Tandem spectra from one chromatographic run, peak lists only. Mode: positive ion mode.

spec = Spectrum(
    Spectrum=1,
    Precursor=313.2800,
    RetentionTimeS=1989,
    mz=[257.270,239.229,95.123,109.117,83.094,123.105,137.149,97.096,221.248,125.117,111.114,165.148,67.082,295.303],
    RelativeIntensity=[999,761,289,253,202,182,145,145,117,80,72,68,36,35]
)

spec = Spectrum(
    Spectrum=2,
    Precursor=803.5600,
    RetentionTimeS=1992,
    mz=[219.136,220.101,786.562,785.593,730.474,221.204,203.148,729.674,663.785,521.574,522.336,562.281,505.337,662.677],
    RelativeIntensity=[999,935,538,276,177,167,115,109,108,78,68,63,61,58]
)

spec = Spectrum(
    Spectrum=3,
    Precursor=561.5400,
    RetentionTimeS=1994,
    mz=[544.452,543.434,280.255,526.586,505.458,282.085,552.533,283.147,531.464,501.280,481.382,263.044,473.448,405.474],
    RelativeIntensity=[999,539,415,271,243,234,150,131,113,109,107,105,100,86]
)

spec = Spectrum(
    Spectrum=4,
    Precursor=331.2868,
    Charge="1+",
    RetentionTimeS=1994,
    mz=[175.017,108.045,98.986,231.086,191.047],
    RelativeIntensity=[999,259,115,58,55]
)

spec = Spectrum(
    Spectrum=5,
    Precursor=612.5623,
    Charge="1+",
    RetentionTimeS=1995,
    mz=[500.248,556.310,499.245,369.185,357.072,557.207,313.123,444.184,147.118,219.175,355.074,334.179,552.349,181.027],
    RelativeIntensity=[999,296,220,202,157,151,128,107,83,77,61,48,47,45]
)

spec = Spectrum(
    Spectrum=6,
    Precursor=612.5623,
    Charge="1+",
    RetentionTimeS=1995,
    mz=[556.386,557.363,471.181,555.460,357.155,394.234,355.092,471.850,500.341,595.421,594.572,369.283,356.145,552.434],
    RelativeIntensity=[999,333,256,177,142,133,102,98,95,76,71,54,38,27]
)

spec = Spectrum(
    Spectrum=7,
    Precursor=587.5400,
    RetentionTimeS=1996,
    mz=[587.547,375.168,278.718,330.170,496.926,449.311,336.947,138.073,514.770,112.996,157.136,102.054],
    RelativeIntensity=[999,456,284,263,261,246,232,222,218,213,212,190]
)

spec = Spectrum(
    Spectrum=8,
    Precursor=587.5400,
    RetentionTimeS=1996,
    mz=[569.494,446.179,375.283,570.533,447.171,531.376,376.257,578.846,307.247,527.414,311.298,494.814,304.224,512.918],
    RelativeIntensity=[999,464,444,444,427,387,164,158,155,142,142,130,120,119]
)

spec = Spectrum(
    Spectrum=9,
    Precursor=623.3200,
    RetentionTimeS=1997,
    mz=[623.324,434.162,433.159,435.165,147.118,245.000,378.099,377.095,148.122,295.112,296.116,189.166,246.003,321.032],
    RelativeIntensity=[999,400,237,155,71,63,52,45,38,22,22,21,20,20]
)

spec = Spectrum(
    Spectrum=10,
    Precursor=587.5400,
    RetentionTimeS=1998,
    mz=[569.395,375.239,570.452,370.217,531.386,446.673,306.128,515.583,532.251,552.572,579.357,551.529,513.439,438.431],
    RelativeIntensity=[999,683,474,423,371,315,300,188,180,148,126,124,124,116]
)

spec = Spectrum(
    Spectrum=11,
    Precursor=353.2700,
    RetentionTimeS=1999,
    mz=[335.176,88.120,281.217,336.371,151.155,193.170,317.286,109.151,123.071,282.257,165.163,137.146,95.125,97.074],
    RelativeIntensity=[999,498,448,402,301,292,281,251,240,238,175,151,143,143]
)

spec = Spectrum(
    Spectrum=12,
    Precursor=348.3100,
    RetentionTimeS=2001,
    mz=[247.240,100.944,253.043,249.085,219.029,99.878],
    RelativeIntensity=[999,790,736,656,647,633]
)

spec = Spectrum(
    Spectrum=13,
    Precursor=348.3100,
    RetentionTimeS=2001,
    mz=[331.283,151.077,330.368,343.002,320.059,152.160,292.186,278.342,280.342,263.203,193.128,219.197,293.328,313.276],
    RelativeIntensity=[999,936,766,526,421,373,318,274,244,235,211,200,145,143]
)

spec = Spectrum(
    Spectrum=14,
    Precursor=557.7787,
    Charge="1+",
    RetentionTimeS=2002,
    mz=[313.122,133.087,540.477,149.185,316.164,111.107,175.809,91.018],
    RelativeIntensity=[999,780,541,259,246,237,230,222]
)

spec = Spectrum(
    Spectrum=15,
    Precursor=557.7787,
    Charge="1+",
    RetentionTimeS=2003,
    mz=[549.081,540.515,522.672,539.554,501.158,541.529,313.190,549.926,523.536,502.088,437.001,294.330,417.352,442.538],
    RelativeIntensity=[999,331,95,90,84,50,44,42,42,30,30,26,25,24]
)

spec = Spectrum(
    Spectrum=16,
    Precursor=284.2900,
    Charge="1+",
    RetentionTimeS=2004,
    mz=[267.235,249.238,266.249,248.255,247.309,171.204,164.158,151.143,150.065,186.210,199.216,228.168,129.149,112.109],
    RelativeIntensity=[999,559,222,134,71,28,27,23,23,22,21,21,21,20]
)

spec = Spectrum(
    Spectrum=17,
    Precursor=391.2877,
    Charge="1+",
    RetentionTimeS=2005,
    mz=[279.112,148.961,373.341,113.122,167.090,260.971,374.282,195.161,355.357,89.046,237.276,335.404,279.996,285.257],
    RelativeIntensity=[999,748,352,310,177,171,125,116,100,59,48,47,46,45]
)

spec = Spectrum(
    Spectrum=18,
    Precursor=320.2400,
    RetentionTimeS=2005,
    mz=[264.053,263.047,95.086,296.259,268.707,289.772,203.111,244.888,190.864],
    RelativeIntensity=[999,336,222,203,199,194,192,182,170]
)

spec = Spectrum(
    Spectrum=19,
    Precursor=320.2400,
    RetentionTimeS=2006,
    mz=[302.280,264.161,263.071,303.168,223.053,194.244,293.200,292.322,204.012,260.189,165.120,151.148,150.129,221.120],
    RelativeIntensity=[999,850,333,314,233,138,131,102,97,90,90,87,80,78]
)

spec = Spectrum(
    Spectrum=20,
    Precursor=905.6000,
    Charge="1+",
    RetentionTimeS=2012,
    mz=[623.576,624.419,606.660,888.871,849.581,870.078,887.782,845.542,786.457,552.285,827.401,787.551,496.544,605.701],
    RelativeIntensity=[999,903,785,555,523,503,460,447,385,288,267,243,212,206]
)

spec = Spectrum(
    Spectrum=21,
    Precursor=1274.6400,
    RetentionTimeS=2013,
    mz=[637.457,638.496,582.365,581.394,1058.588,1156.968,944.141,1218.127,958.767,1056.824,1258.037,526.158,670.556,1271.136],
    RelativeIntensity=[999,498,315,216,136,98,98,97,85,85,72,66,64,63]
)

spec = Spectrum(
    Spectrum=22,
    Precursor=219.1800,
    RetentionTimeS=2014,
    mz=[121.088,149.137,135.051,163.169,107.135,201.165,141.008,57.076,191.210,203.148,158.976,202.080],
    RelativeIntensity=[999,992,742,673,559,195,162,127,118,115,39,30]
)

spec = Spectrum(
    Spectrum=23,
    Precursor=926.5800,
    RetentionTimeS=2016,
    mz=[908.436,645.581,798.875,835.846,423.328,909.736,870.662,841.248,750.714,646.459,894.966,890.486,584.312,509.455],
    RelativeIntensity=[999,582,391,374,341,335,334,310,298,295,262,252,250,249]
)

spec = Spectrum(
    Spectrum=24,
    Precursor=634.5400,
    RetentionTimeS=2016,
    mz=[353.192,219.176,617.266,416.185,417.773,387.016,615.103,479.187,291.094,103.923,245.735,620.680,282.851,149.176],
    RelativeIntensity=[999,993,753,660,576,541,536,521,515,512,509,507,504,494]
)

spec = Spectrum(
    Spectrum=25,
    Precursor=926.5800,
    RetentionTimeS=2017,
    mz=[908.719,841.544,644.633,492.022,674.559,465.403,858.847,768.652,652.685,714.462,711.878,612.285,456.271,910.589],
    RelativeIntensity=[999,366,319,290,220,206,204,176,171,161,157,153,151,146]
)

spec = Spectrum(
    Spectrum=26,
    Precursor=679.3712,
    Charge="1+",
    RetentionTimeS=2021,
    mz=[398.224,661.526,662.557,621.456,647.292,336.416,655.888,523.489,183.987,459.955,264.094,664.183,365.273,337.306],
    RelativeIntensity=[999,534,253,203,140,136,128,124,120,111,106,99,99,95]
)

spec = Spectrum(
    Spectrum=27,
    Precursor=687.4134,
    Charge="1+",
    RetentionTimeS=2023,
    mz=[670.546,663.021,357.888,669.487,671.494,407.121,546.352,445.014,432.186,430.375,233.178,386.827,482.180,175.143],
    RelativeIntensity=[999,799,489,456,365,332,307,276,268,241,237,216,215,211]
)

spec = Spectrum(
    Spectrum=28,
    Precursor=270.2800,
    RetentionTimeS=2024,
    mz=[158.078,252.318,253.285,229.182,242.288,214.219,216.065,213.210,249.236,228.284,111.127,224.253,158.873,125.093],
    RelativeIntensity=[999,408,253,117,92,77,56,50,49,39,38,37,36,33]
)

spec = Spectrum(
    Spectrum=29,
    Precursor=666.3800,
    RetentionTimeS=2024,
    mz=[621.317,509.191,565.255,453.128,279.117,335.181,433.158,271.209,223.054,215.145,243.177],
    RelativeIntensity=[999,465,118,112,110,105,95,75,56,32,22]
)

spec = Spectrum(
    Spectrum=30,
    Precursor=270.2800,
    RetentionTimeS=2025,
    mz=[158.133,252.150,234.212,253.202,214.237,215.204,213.112,233.220,206.232,200.102,235.293,83.005,150.044,163.153],
    RelativeIntensity=[999,659,343,250,198,146,108,98,93,89,84,82,79,78]
)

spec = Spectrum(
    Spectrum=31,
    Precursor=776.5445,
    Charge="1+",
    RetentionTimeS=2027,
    mz=[311.250,312.216,758.494,384.978,759.555,221.181,635.161,593.429,495.271,635.836,406.501,740.542,274.067,363.024],
    RelativeIntensity=[999,190,88,70,58,54,49,47,47,43,39,33,33,33]
)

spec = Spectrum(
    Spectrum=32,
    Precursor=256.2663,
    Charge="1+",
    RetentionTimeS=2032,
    mz=[116.124,186.237,158.155,145.050,107.130,180.135,74.081,196.120,219.261,239.248,214.234,144.007,130.158,198.202],
    RelativeIntensity=[999,734,391,391,307,276,268,264,255,207,206,201,180,162]
)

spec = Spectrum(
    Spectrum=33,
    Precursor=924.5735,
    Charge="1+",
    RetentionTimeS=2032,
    mz=[643.430,906.473,915.361,797.854,907.440,706.436,826.313,633.573,866.397,748.431,618.268,782.705,648.571,718.454],
    RelativeIntensity=[999,264,147,130,101,94,86,85,83,79,74,69,66,66]
)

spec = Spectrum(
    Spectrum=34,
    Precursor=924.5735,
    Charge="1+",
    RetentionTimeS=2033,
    mz=[643.488,824.876,716.542,907.237,749.592,891.974,894.603,881.892,658.634,907.847,668.456,538.446,834.657,893.736],
    RelativeIntensity=[999,131,109,105,96,86,85,83,77,74,70,67,67,62]
)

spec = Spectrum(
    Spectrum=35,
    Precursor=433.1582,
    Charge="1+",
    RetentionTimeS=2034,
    mz=[377.139,335.221,321.039,279.150,245.018,215.142,223.058,415.401,271.208,416.379,313.389,227.013,159.134,323.006],
    RelativeIntensity=[999,395,314,273,97,88,80,59,58,41,30,26,24,21]
)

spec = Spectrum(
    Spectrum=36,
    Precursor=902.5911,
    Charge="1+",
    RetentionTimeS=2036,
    mz=[785.443,622.461,604.636,621.609,873.297,847.617,874.590,550.221,603.511,594.364,861.593,488.012,498.278,471.383],
    RelativeIntensity=[999,390,294,206,116,95,87,83,80,68,65,63,56,51]
)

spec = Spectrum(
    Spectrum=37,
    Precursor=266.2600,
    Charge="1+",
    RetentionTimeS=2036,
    mz=[248.221,247.240,97.115,95.069,111.083,135.147,109.083,123.147,83.096,151.153,81.062,137.078,163.136,165.217],
    RelativeIntensity=[999,768,136,124,118,99,97,96,88,86,85,83,76,73]
)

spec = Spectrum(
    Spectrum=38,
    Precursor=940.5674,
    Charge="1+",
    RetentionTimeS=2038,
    mz=[922.608,893.371,880.541,697.256,931.115,709.677,910.743,703.528,920.279,898.325,894.586,702.543,855.929,806.829],
    RelativeIntensity=[999,418,269,225,217,207,199,187,170,165,164,154,128,117]
)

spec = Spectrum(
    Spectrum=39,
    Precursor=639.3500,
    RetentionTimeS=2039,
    mz=[583.255,582.251,527.191,526.188,433.158,394.094,395.095,387.197],
    RelativeIntensity=[999,246,165,72,40,30,26,24]
)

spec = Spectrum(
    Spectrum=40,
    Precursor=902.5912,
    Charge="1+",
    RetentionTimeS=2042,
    mz=[621.444,603.702,550.296,605.659,846.532,885.791,551.340,824.359,588.274,271.289,201.169,604.737,894.254,400.347],
    RelativeIntensity=[999,984,573,369,303,241,201,171,149,134,120,119,111,99]
)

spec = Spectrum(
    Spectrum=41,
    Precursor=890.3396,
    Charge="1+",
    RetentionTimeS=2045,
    mz=[474.185,458.190,402.127,417.162,418.123,377.094,271.207,206.060,215.144,335.182,165.032,241.196,361.100,279.117],
    RelativeIntensity=[999,592,479,344,326,135,119,86,83,63,52,50,50,47]
)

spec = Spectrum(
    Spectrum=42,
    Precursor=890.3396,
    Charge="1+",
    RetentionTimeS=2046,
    mz=[474.215,458.203,417.187,684.301,418.125,834.253,402.233,538.209],
    RelativeIntensity=[999,498,219,186,133,88,41,28]
)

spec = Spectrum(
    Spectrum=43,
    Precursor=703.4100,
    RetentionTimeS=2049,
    mz=[184.075,311.297,191.145,402.215,403.217,133.087,401.212,177.114,246.100,245.095,283.284,117.093,92.933,135.082],
    RelativeIntensity=[999,743,465,363,274,234,169,115,65,55,52,51,47,47]
)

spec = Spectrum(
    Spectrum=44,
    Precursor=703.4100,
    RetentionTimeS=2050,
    mz=[686.322,630.406,311.316,695.093,647.398,544.300,184.121,402.317,403.292,191.154,401.289,574.301,452.273,600.438],
    RelativeIntensity=[999,303,215,179,135,105,96,85,78,74,51,45,42,32]
)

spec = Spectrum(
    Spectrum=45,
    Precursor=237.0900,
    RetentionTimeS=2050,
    mz=[195.038,116.969,134.980,152.991],
    RelativeIntensity=[999,959,149,43]
)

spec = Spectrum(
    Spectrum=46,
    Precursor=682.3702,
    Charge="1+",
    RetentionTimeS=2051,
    mz=[581.249,637.310,311.297,525.185,312.301,133.087,264.270,581.452,291.054,175.143,423.037,281.064,283.755,97.060],
    RelativeIntensity=[999,715,201,116,100,65,42,38,37,35,35,34,33,32]
)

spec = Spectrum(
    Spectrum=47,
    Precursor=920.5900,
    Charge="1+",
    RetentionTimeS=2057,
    mz=[638.327,639.358,637.299,903.658,582.182,640.101,581.216,583.265],
    RelativeIntensity=[999,938,371,66,32,29,27,26]
)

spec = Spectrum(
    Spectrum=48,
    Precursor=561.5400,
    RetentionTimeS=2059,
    mz=[280.352,544.623,457.482,282.334,543.475,263.284,501.552,505.380,473.521,527.674,526.762,525.395,445.487,477.714],
    RelativeIntensity=[999,999,791,430,362,283,247,157,137,124,115,109,107,101]
)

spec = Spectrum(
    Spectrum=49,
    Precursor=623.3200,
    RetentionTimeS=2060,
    mz=[567.332,434.221,433.195,566.342,417.202,511.291,510.290,435.196,378.179,337.218,377.197,336.189,272.277,454.262],
    RelativeIntensity=[999,825,521,424,365,354,292,264,102,93,88,81,77,71]
)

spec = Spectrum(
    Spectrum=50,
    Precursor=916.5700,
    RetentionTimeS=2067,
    mz=[635.377,579.311,899.126,899.971,634.331,636.593,637.598],
    RelativeIntensity=[999,193,70,52,38,32,23]
)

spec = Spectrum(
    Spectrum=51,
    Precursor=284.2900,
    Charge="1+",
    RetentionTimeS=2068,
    mz=[267.283,266.294,249.296,248.282,247.263,185.235,265.296,143.130,199.257,170.216,192.241,214.210,171.187,200.214],
    RelativeIntensity=[999,601,508,350,74,42,33,33,28,28,27,24,24,21]
)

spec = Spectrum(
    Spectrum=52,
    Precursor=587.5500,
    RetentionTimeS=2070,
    mz=[569.485,370.271,570.412,306.301,531.298,552.527,305.160,335.341,447.413,549.363,527.359,499.454,513.059,505.313],
    RelativeIntensity=[999,327,249,161,135,128,111,110,107,103,93,90,88,86]
)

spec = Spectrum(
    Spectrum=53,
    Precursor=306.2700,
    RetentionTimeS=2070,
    mz=[306.269,169.149,106.106,259.974,279.152,204.014,212.823,110.860,259.987],
    RelativeIntensity=[999,30,30,29,28,27,27,26,26]
)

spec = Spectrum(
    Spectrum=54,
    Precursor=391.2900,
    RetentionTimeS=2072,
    mz=[279.142,148.960,373.349,113.089,167.023,374.408,260.952,335.290,307.235,195.130,355.419,278.091,289.280,331.362],
    RelativeIntensity=[999,701,532,344,274,239,202,140,121,112,82,60,52,45]
)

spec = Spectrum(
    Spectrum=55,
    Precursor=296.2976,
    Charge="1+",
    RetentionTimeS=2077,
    mz=[279.246,247.267,265.266,212.193,226.227,184.172,142.088,156.156,240.226,170.147,128.051,198.230,278.243,261.244],
    RelativeIntensity=[999,809,693,427,394,362,347,337,317,314,293,269,194,155]
)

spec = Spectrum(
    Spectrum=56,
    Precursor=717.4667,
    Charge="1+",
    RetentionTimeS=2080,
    mz=[700.349,644.427,661.435,698.917,311.238,532.339,191.149,643.408,410.256,436.348,508.455,588.309,708.801,657.746],
    RelativeIntensity=[999,278,67,54,49,45,42,37,29,28,24,23,23,21]
)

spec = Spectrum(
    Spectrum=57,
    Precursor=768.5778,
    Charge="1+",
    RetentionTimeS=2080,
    mz=[375.176,319.113,431.239,311.298,184.074,147.118,117.056,668.582,341.319,695.539,109.102,607.465,531.576,443.386],
    RelativeIntensity=[999,216,124,82,67,46,43,28,28,28,27,26,25,24]
)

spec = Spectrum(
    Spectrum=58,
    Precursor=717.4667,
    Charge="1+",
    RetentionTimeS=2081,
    mz=[700.489,644.390,699.560,191.219,532.397,311.371,410.356,709.037,531.622,576.883,660.742,661.433,588.418,325.249],
    RelativeIntensity=[999,334,153,131,76,75,48,45,39,38,32,30,27,25]
)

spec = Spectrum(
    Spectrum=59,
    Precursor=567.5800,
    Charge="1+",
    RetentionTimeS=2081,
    mz=[457.156,250.987],
    RelativeIntensity=[999,124]
)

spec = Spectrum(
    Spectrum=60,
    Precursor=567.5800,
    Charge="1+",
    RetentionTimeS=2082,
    mz=[457.219,283.302,250.982,285.300,458.253,511.253,509.335,282.285,286.303,549.554,495.508,510.360,550.652,311.348],
    RelativeIntensity=[999,226,221,182,154,153,140,102,77,66,35,31,29,24]
)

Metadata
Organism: Mus musculus
Instrument: LTQ Orbitrap Velos
Study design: Lipidomics of mouse dendritic cells infected with wild-type West Nile virus (NY strain), compared with mock-inoculated and untreated cells. Cells were sampled over a time course from 0 to 24 hours with two biological replicates per condition.
Preparation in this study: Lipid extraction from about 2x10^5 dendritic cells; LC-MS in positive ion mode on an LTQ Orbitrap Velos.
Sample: method: lipidomics, positive mode, LTQ Orbitrap Velos; treatment: untreated; time: 0 h; material: dendritic cells
Dataset: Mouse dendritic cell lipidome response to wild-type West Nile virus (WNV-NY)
